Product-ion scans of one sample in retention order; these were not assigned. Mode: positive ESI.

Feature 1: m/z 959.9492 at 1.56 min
185.9822 7
322.3618 6
385.2168 7
747.3399 7
802.7814 8
826.2811 7
841.7835 6
843.0551 7
854.3323 8
864.5435 7
899.9123 6
957.4672 8
959.9634 100

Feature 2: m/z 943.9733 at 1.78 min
381.1335 77
534.7289 77
609.6465 100
681.7141 90
737.2370 71
766.1192 87
809.7778 83
833.1892 69
855.6296 73

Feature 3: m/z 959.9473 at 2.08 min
418.3678 80
697.4782 74
734.8077 100
740.8250 72
763.7905 65
782.7921 70
825.2462 81
831.5189 72
831.8347 74
838.6395 74
857.9434 70
958.0132 44

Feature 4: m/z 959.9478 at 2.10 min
695.7239 73
718.0869 100
743.6830 81
798.1531 90
825.8698 98
838.2076 88
839.8507 92
860.1196 75
862.7133 92
908.0636 81
958.0029 83

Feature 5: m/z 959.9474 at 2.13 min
434.9478 84
648.4860 92
718.7537 71
719.6451 78
791.7333 80
854.4609 71
910.5304 76
957.9882 100

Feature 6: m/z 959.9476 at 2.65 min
489.7159 85
581.4044 71
675.8391 100
716.7215 80
733.7341 77
741.4911 61
797.5846 69
804.5926 62
818.6436 61
830.0098 57
840.3173 77
847.6086 59
865.8548 57
927.3208 64
943.9658 72
945.4217 59

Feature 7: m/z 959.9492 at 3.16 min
226.9969 9
597.2769 8
665.8023 8
671.3760 7
681.3455 9
852.6926 7
859.5996 9
873.0385 8
900.6948 8
922.0191 9
924.0569 7
959.9633 100

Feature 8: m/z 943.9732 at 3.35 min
158.9694 96
758.8539 88
797.5341 69
798.1694 77
829.5053 94
869.1671 98
940.9718 100

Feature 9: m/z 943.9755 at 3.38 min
257.1796 64
369.0302 82
597.8412 64
667.2668 70
704.9042 71
767.1117 66
791.6656 82
849.8007 75
851.9256 98
854.2568 100
857.5934 62
874.0503 64

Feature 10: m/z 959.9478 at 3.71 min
161.0164 75
638.8414 59
665.1919 94
722.9275 75
773.3267 64
864.2459 62
869.7314 61
918.7411 61
924.7477 55
957.9672 100
958.0411 61

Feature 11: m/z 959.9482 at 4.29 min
543.8585 74
608.8468 68
616.9624 89
631.8179 74
635.2346 68
782.2303 75
794.7383 81
796.1136 84
805.3051 67
815.0381 72
816.2318 74
830.0223 68
830.8654 68
844.2463 77
846.6886 67
869.8489 61
877.3496 81
953.8320 100

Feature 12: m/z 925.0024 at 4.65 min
274.1805 1
299.9138 1
316.8749 2
320.9233 2
447.5233 1
453.9489 2
545.9452 1
565.9671 2
566.9646 2
587.6506 1
601.0088 1
618.3370 1
619.9862 2
677.9756 3
678.0920 1
678.9783 1
694.8734 1
741.9250 1
769.9558 1
771.3513 1
774.1842 1
778.8209 1
789.9898 7
790.9733 2
791.0497 1
792.0297 1
800.1052 1
851.2287 1
901.9796 1
904.6776 1
916.6663 1
921.4573 2
921.5613 1
921.6909 2
922.0093 100
923.0133 32

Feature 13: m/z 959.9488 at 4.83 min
162.9897 7
235.1627 7
386.0338 8
484.0945 8
496.7134 7
635.7859 7
740.2617 7
757.8511 9
776.7394 6
812.4993 9
826.0525 7
846.7574 7
847.3483 6
866.6108 10
872.3683 9
880.8424 7
911.5364 5
922.0012 10
926.4789 6
959.9591 100

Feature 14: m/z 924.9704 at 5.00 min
229.9181 1
321.9377 1
453.9337 1
485.8171 1
540.9055 1
565.9642 2
625.7834 1
651.5966 1
657.2841 1
657.9679 1
662.3046 1
677.9714 3
678.0352 1
678.9774 1
692.7450 1
714.2144 1
738.0540 1
748.3309 1
769.9930 1
771.4897 1
781.0056 1
789.9844 7
790.9697 2
859.2674 1
888.8057 1
905.7438 1
907.1639 1
917.1185 1
919.0665 1
919.8934 1
921.5803 1
921.7245 2
921.9036 2
922.0090 100
922.4430 1
923.0112 30

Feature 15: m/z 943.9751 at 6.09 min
155.0590 7
177.0560 7
208.0584 7
384.9164 7
404.0684 6
638.8313 6
686.8330 7
715.5611 9
762.7250 7
793.4761 10
821.3631 6
833.8685 6
838.3864 6
853.7224 7
922.0155 5
933.7758 7
936.3321 6
943.9885 100

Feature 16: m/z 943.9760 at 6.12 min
147.1134 76
149.1895 70
279.1331 86
403.1806 56
481.1999 98
579.8604 56
636.2781 79
672.2379 71
676.2277 100
679.0722 70
683.8784 60
697.6729 62
718.3855 57
737.4378 60
744.8340 62
753.3868 62
788.4882 62
887.7321 65
900.0860 65
926.3701 62
941.4548 56
942.4260 71

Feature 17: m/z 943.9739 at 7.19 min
176.0378 58
181.9438 58
232.0963 53
309.1284 56
346.1236 56
481.1520 56
486.1288 51
498.1964 75
536.2101 63
566.1204 58
568.7280 48
608.1003 59
656.9935 52
669.9951 49
677.0563 56
698.2357 71
710.3157 59
749.9873 66
786.5000 48
817.4603 52
823.4297 100
826.9914 82
851.7229 78

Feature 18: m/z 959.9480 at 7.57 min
317.1195 74
471.2490 70
659.3932 84
723.1733 70
745.8664 86
753.1354 76
815.3784 86
830.2224 98
857.3256 84
863.1399 74
873.5563 100
880.7540 80
893.9697 74
917.7877 70
943.4893 76
957.9851 50

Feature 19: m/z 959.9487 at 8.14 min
141.9807 68
211.1041 68
222.9728 75
391.1899 58
413.1734 80
453.9087 60
513.2490 98
651.3177 80
714.6619 68
801.2381 80
817.3412 70
849.2216 100
862.1644 97
865.8444 77
866.6528 65
878.9540 83
896.3346 68
898.6840 73
954.9451 60
958.0106 58

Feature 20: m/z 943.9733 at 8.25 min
133.9810 78
313.0358 92
421.1658 71
498.4900 80
618.7537 96
681.7831 76
799.6729 100
860.3306 80
940.4117 76
940.9612 71

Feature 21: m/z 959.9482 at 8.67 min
591.5129 100
608.3511 62
723.3454 68
797.0634 70
818.6791 68
838.1622 60
845.5253 70
869.4443 67
909.3784 65
948.6295 45
950.4913 83
957.9431 62

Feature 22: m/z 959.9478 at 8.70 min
158.9596 67
175.0331 81
247.1172 55
251.1699 81
318.1308 81
476.9831 81
612.4078 61
765.8066 69
797.7488 72
839.6955 55
852.0893 67
863.6904 64
873.6395 100
887.2762 69
892.5903 55
893.1553 55
902.3692 58
955.8433 80
957.9613 53

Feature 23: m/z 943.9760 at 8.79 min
226.9491 74
259.9611 100
712.6730 75
758.8602 68
762.2139 72
803.3350 92
812.7607 79
839.6087 75
840.7222 74
854.5950 91
880.4886 96
923.0114 70
924.6993 75

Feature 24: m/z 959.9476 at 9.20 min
156.9858 68
243.1440 71
355.1805 62
488.1498 79
551.2639 62
551.9277 71
564.6771 62
757.1123 80
843.6914 64
871.2174 100
873.7572 82
887.4719 79
892.1741 70
892.2217 73
911.5222 79

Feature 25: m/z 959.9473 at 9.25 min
129.9841 55
176.0326 67
259.1242 58
293.2643 100
324.3128 59
416.2214 49
574.7581 50
709.6955 45
723.6718 49
731.1765 55
744.2752 46
801.0746 53
838.6230 67
845.6235 67
846.1155 47
852.5890 56
857.0932 50
860.6339 54
896.6683 56
936.9904 47
947.7562 60
953.3220 58
955.1911 49
958.0271 45

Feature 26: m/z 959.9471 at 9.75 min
174.0287 64
200.9458 62
226.9552 69
394.0571 100
605.2034 62
611.7530 69
657.1215 62
696.7118 72
805.1586 90
810.8049 84
813.4935 62
816.7440 90
831.0837 60
833.2081 62
838.0585 69
871.6288 66
873.7927 60
896.6625 84
916.8904 64
931.8676 71

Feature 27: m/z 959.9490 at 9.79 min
187.1105 66
223.1303 71
288.1806 63
316.2024 70
333.1321 68
336.9538 96
399.8466 91
503.8366 93
592.7283 63
630.6977 80
631.0327 79
655.8208 63
678.7925 77
718.6419 70
723.1041 100
788.4327 66
798.1309 98
828.7440 66
831.6056 66
840.7107 64
850.3992 79
876.6893 66
906.7928 64
910.7169 73
921.9958 66
926.5099 86
950.4110 71
955.3693 79
957.3020 66
957.6038 77

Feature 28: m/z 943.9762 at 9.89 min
301.1393 71
514.2283 59
645.2218 100
696.6597 83
712.4879 63
719.5820 73
761.7148 61
806.1025 64
879.6747 63
882.5480 42
883.5102 63
921.9907 64

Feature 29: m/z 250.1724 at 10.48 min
51.0768 48
149.0609 51
162.9265 48
167.9178 100
170.8974 52
187.9311 59
188.9584 54
190.9343 33
191.9221 41
194.0539 56
201.0559 51
201.9290 61
206.9289 43
208.9456 42
209.0387 51
211.1302 50
226.9585 40
234.9464 46

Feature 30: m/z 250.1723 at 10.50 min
117.0953 7
146.9566 8
149.0633 9
162.9137 6
165.0086 7
169.9437 7
185.9272 5
190.9340 12
193.9208 8
198.9138 7
206.9317 6
208.9449 5
211.1157 6
214.8704 6
215.0262 6
216.1192 9
226.9731 6
234.0807 7
242.0001 6
243.1937 7
248.2336 6
250.1746 100

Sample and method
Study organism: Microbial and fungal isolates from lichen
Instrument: maXis
Material: agar culture extract
Dataset: Lichen isolates
